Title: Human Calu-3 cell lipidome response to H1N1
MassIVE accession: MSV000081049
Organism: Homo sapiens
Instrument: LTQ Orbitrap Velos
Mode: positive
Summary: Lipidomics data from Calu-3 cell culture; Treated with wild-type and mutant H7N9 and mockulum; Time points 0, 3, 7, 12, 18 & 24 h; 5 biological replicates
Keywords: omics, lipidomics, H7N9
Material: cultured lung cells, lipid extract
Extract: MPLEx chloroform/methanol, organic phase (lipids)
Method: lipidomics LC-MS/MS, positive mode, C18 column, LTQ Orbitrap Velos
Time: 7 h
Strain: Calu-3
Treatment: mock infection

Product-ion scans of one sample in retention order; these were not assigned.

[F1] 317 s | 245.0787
mz,intensity
132.972,5
146.022,9
147.082,8
149.967,14
163.141,11
165.209,5
168.020,11
171.071,23
175.156,5
184.214,15
184.833,8
187.137,6
189.147,16
199.174,18
203.156,12
209.147,9
210.240,4
213.221,42
227.157,100
228.953,10
236.740,18

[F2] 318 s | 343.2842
mz,intensity
119.082,32
163.147,9
203.083,7
211.107,8
231.085,100
240.263,54
241.267,6
243.067,85
269.042,7
270.166,12
273.106,15
283.200,11
285.224,6
287.230,8
297.308,8
298.121,11
299.075,15
300.163,7
302.204,7
311.050,8
325.159,84
326.047,36

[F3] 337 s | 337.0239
mz,intensity
83.098,15
141.051,22
159.156,11
162.953,31
202.005,8
209.074,7
221.084,10
223.197,9
227.046,12
239.125,14
255.137,15
261.130,8
277.071,24
279.347,9
292.821,19
294.060,12
301.107,12
304.925,15
309.310,12
318.230,22
319.191,100
320.097,21

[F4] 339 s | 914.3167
mz,intensity
283.149,48
569.136,23
589.556,24
607.306,22
637.195,21
709.750,71
728.497,69
748.638,34
808.017,22
810.107,37
814.577,23
851.040,43
852.054,36
853.979,100
870.063,21
887.482,37
893.885,30
895.730,50
896.421,74
899.579,24
903.336,29
909.571,48

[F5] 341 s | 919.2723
mz,intensity
471.234,100
586.448,4
634.327,6
747.532,6
774.576,12
775.885,6
811.554,4
817.469,5
831.742,10
832.910,5
859.140,9
875.278,7
875.994,16
890.483,7
893.140,9
901.554,22
903.370,5

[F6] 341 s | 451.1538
mz,intensity
106.878,4
117.010,7
135.020,5
165.031,21
175.015,18
195.091,6
196.169,9
212.118,15
213.195,8
231.078,11
260.991,5
275.067,10
313.123,8
321.026,12
331.130,100
337.020,4
339.031,11
377.090,31
387.192,11
395.099,20
433.154,15

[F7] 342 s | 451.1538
mz,intensity
387.215,38
394.233,14
395.077,100
407.075,5
433.120,65
434.175,4

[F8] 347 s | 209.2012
mz,intensity
86.108,8
121.061,12
127.131,7
137.037,8
139.131,4
147.129,6
149.189,14
151.116,12
163.156,8
165.158,7
167.197,10
173.127,9
180.958,10
191.093,100
192.003,11
193.026,7

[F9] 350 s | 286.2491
mz,intensity
95.098,5
159.200,7
170.218,5
177.224,10
179.054,4
212.081,7
225.207,13
226.087,4
230.112,21
240.258,7
241.221,12
242.122,10
244.114,4
250.194,9
251.307,12
254.159,7
258.189,5
268.200,55
269.094,100

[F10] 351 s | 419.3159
mz,intensity
85.107,10
127.059,44
148.977,11
275.002,100
293.131,44
317.312,5
359.014,12
361.115,4
375.321,4
377.924,5
384.283,5
401.195,27
402.126,12

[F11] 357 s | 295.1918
mz,intensity
101.124,10
206.953,16
249.205,7
259.172,5
263.145,5
277.128,100
278.101,7

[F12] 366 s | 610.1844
mz,intensity
149.045,18
221.084,30
239.094,13
266.999,5
281.051,17
285.009,36
299.061,19
355.069,100
400.983,12
415.036,10
418.994,7

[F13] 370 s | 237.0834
mz,intensity
191.166,12
193.142,6
194.987,100
209.082,8
219.105,33

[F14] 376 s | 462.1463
mz,intensity
305.234,6
401.262,5
401.964,10
404.132,9
417.958,6
419.176,5
426.197,6
434.292,4
443.321,9
444.175,25
445.153,100
453.140,6

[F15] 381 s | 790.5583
mz,intensity
605.586,100
633.514,6
692.691,6
706.132,5
747.479,4
754.097,5
762.681,4
772.626,18
773.461,17

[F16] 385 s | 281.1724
mz,intensity
105.056,10
168.987,10
171.147,11
175.199,7
179.214,6
182.125,33
183.156,6
195.186,6
207.187,5
221.136,11
223.026,16
235.101,17
237.052,9
239.092,16
245.071,16
246.215,5
249.079,6
253.147,42
263.213,100
281.173,72

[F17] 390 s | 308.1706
mz,intensity
105.034,7
152.107,5
168.077,6
224.979,7
238.079,100
238.155,11
247.073,24
266.989,21
267.996,4
290.175,11
290.212,5

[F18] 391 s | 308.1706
mz,intensity
117.039,8
188.011,7
224.242,6
233.062,9
238.050,40
238.856,5
247.125,100
248.083,6
252.167,4
262.268,6
266.975,7
276.069,6
290.269,38
291.124,20

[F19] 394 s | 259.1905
mz,intensity
105.044,5
109.106,6
128.974,8
137.100,35
147.020,38
185.177,11
193.156,6
195.042,11
197.135,6
198.990,7
201.047,16
203.153,10
213.080,6
214.974,5
217.058,14
217.936,13
223.116,12
226.108,5
227.101,11
231.155,13
241.106,100
242.183,12

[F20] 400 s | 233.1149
mz,intensity
117.112,6
125.116,6
133.035,9
135.032,11
147.025,5
171.105,9
173.032,8
175.180,8
177.158,5
187.120,14
189.140,16
205.139,16
215.110,100
216.075,5

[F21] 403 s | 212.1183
mz,intensity
58.033,5
96.125,9
140.092,5
149.023,7
152.192,10
153.136,7
154.130,6
156.146,28
166.091,28
171.140,12
176.134,8
182.962,6
194.115,100
195.189,69

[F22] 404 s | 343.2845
mz,intensity
231.190,8
240.174,7
243.062,100
287.039,6
299.198,12
325.152,18

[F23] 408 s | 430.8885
mz,intensity
208.922,10
210.900,5
318.881,52
320.898,100
413.078,4

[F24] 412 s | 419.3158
mz,intensity
85.083,9
127.107,41
148.929,11
275.065,91
293.190,38
300.995,10
358.907,4
360.136,4
361.098,6
401.253,32
402.166,100

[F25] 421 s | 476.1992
mz,intensity
221.041,5
369.102,19
443.098,6
457.956,17
459.141,100
467.418,4

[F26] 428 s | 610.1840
mz,intensity
149.045,16
221.084,29
239.095,10
266.999,5
281.050,15
285.009,27
299.061,17
344.977,5
355.070,100
400.984,12
415.036,11
418.995,6

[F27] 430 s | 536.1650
mz,intensity
147.066,7
149.045,76
167.055,15
221.084,14
223.064,10
225.042,8
239.095,4
281.051,90
299.062,100
326.965,10
341.016,11
344.976,36
359.028,14
415.037,21

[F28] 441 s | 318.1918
mz,intensity
113.152,6
199.179,34
229.928,5
258.220,5
260.122,8
261.117,4
283.237,5
300.178,100
301.222,49

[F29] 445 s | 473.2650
mz,intensity
251.219,7
283.233,7
319.038,9
343.118,11
387.172,10
387.975,15
397.083,10
410.837,20
413.262,18
414.045,7
415.215,22
417.265,11
427.313,13
429.018,21
431.086,14
431.847,8
437.091,9
441.300,8
445.174,7
455.107,100
456.242,33
465.134,8

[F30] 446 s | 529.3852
mz,intensity
140.163,8
342.263,50
482.422,100
483.406,5
511.105,5
512.296,7

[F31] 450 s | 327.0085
mz,intensity
105.104,10
175.028,6
223.073,5
250.946,100
267.121,7
309.164,21

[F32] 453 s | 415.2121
mz,intensity
118.980,100
126.940,6
133.010,5
277.078,6
279.123,7
295.067,34
297.124,5
299.139,5
341.098,4
397.299,15

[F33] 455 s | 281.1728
mz,intensity
135.121,6
137.103,4
161.059,14
219.251,5
221.068,8
223.059,9
225.118,6
237.062,5
239.152,5
245.235,16
263.128,100

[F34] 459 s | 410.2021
mz,intensity
99.090,17
117.137,30
194.088,5
202.088,8
219.022,92
236.182,31
294.213,7
310.329,9
318.106,26
324.816,6
333.236,6
337.355,7
349.095,13
350.120,16
352.092,100
366.065,8
369.143,12
375.109,18
378.169,10
391.461,9
392.270,60
393.330,38

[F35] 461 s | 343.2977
mz,intensity
105.034,68
240.232,100
320.995,7

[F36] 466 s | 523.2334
mz,intensity
435.214,5
438.059,14
449.300,5
463.212,11
465.210,65
474.840,4
478.954,8
479.962,6
482.018,4
491.307,7
504.509,12
505.175,100
506.157,19
514.431,4

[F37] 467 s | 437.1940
mz,intensity
98.984,19
210.950,4
212.947,4
303.120,1
303.153,2
437.193,100

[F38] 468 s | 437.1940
mz,intensity
210.869,24
231.048,4
303.193,5
322.896,74
324.962,100
326.922,26
349.216,10
375.154,6
376.918,11
378.899,14
392.284,5
394.960,7
401.173,7
419.289,55
420.203,9

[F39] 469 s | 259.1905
mz,intensity
110.959,25
116.965,26
142.006,28
155.851,30
198.901,100
203.061,85
212.913,29
216.910,63
241.159,47

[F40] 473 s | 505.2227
mz,intensity
193.079,6
283.296,16
307.175,6
336.823,6
357.077,6
359.145,9
365.273,12
375.045,11
441.965,12
443.264,12
444.974,25
445.870,16
446.959,37
449.212,39
459.254,14
460.970,31
462.058,13
469.139,13
487.181,91
488.308,100
489.022,24
496.420,24

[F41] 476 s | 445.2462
mz,intensity
248.187,12
303.187,11
309.027,13
311.355,6
325.345,4
333.029,6
341.193,9
351.295,5
367.206,5
371.261,11
384.059,14
385.025,8
385.846,6
400.218,4
401.102,10
408.864,5
413.145,5
427.223,21
428.187,10
429.085,100
437.262,9

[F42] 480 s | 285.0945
mz,intensity
97.062,3
123.048,3
124.994,2
169.085,4
173.144,3
186.955,2
199.212,3
211.225,4
218.954,3
223.019,6
225.134,7
227.040,3
229.021,3
239.148,13
243.147,8
244.051,3
247.098,5
254.022,3
267.203,41
268.078,15
268.940,20
285.091,100

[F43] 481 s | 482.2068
mz,intensity
422.182,8
424.986,5
437.684,4
446.229,5
464.172,30
465.211,100
473.131,6

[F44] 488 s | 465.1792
mz,intensity
117.010,5
331.130,25
332.133,77
370.186,15
377.091,11
378.094,30
388.196,59
410.120,10
433.153,6
434.157,100
448.173,4

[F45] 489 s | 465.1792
mz,intensity
387.189,4
388.170,70
409.094,6
410.107,21
433.186,8
434.188,100
449.183,18

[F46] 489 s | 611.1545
mz,intensity
147.117,9
163.015,5
239.047,5
295.109,5
355.070,6
356.070,10
392.990,6
423.001,85
499.031,10
555.094,85
611.157,100

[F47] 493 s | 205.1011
mz,intensity
95.129,19
121.132,19
133.057,16
135.121,24
143.152,7
147.000,23
149.087,64
163.968,93
187.113,100
200.069,7
201.093,21
202.032,41
203.166,69

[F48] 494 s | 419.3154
mz,intensity
71.090,6
85.070,12
127.134,57
148.951,17
245.095,4
275.084,100
293.142,48
301.130,18
363.107,7
376.997,7
401.366,28
402.242,6
403.057,6

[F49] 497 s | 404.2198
mz,intensity
183.013,7
196.007,10
222.946,6
243.009,17
269.098,8
283.226,10
284.227,10
294.238,8
318.962,12
341.242,14
343.935,15
345.158,12
346.148,6
347.414,14
348.191,8
359.105,12
361.837,10
369.328,11
372.174,11
386.234,100
387.273,78
396.016,12

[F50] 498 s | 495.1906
mz,intensity
369.177,16
439.130,100

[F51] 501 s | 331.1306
mz,intensity
83.078,4
175.007,53
181.050,7
210.168,4
227.121,6
231.116,31
252.943,22
255.100,6
271.215,4
275.023,100
313.157,17

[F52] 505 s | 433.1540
mz,intensity
208.944,7
210.984,6
244.990,7
279.146,13
318.984,8
320.907,100
322.915,55
377.064,44
388.238,17

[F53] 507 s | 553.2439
mz,intensity
221.149,4
222.072,4
371.283,6
446.272,6
466.173,8
467.982,7
469.181,32
477.249,9
481.066,6
490.332,4
492.228,5
493.230,9
494.452,11
495.308,100
497.383,6
508.791,4
516.211,6
517.253,6
518.465,6
520.655,4
535.103,26
536.120,36

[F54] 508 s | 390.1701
mz,intensity
325.215,9
330.273,6
333.032,12
334.087,49
335.002,100
346.083,5
354.791,7
371.115,9
372.151,79
373.085,51

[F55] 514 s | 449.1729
mz,intensity
337.025,7
392.109,29
393.074,17
393.114,100
449.178,51

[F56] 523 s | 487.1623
mz,intensity
340.215,1
368.069,1
368.841,1
375.300,3
387.276,1
388.247,2
402.095,1
408.352,1
420.966,1
425.270,1
426.303,1
427.185,4
429.320,1
431.261,4
443.204,1
446.260,1
452.102,1
457.767,1
469.165,8
470.134,3
478.796,2
487.163,100

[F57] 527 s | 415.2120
mz,intensity
119.047,100
126.989,7
133.091,4
277.077,10
279.115,4
295.080,39
354.233,7
359.242,14
370.864,5
374.145,6
397.183,14
398.044,6

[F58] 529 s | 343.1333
mz,intensity
104.988,38
221.043,22
223.017,100

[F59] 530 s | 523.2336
mz,intensity
202.092,5
385.383,9
463.101,24
464.067,5
465.230,29
479.071,6
481.953,6
485.254,4
505.094,100
506.134,19

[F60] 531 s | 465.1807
mz,intensity
331.187,5
387.184,69
408.045,4
409.113,50
424.176,11
433.154,100
447.205,13
448.233,9

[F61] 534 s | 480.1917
mz,intensity
420.283,6
424.131,6
461.546,5
462.479,12
463.183,100

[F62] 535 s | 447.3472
mz,intensity
141.055,15
289.170,23
307.169,13
353.135,5
391.014,100
429.137,7
430.208,5
431.160,12

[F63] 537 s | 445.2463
mz,intensity
181.026,4
305.278,5
341.091,6
384.127,8
385.130,11
401.127,11
409.211,5
412.788,5
427.318,36
429.070,100
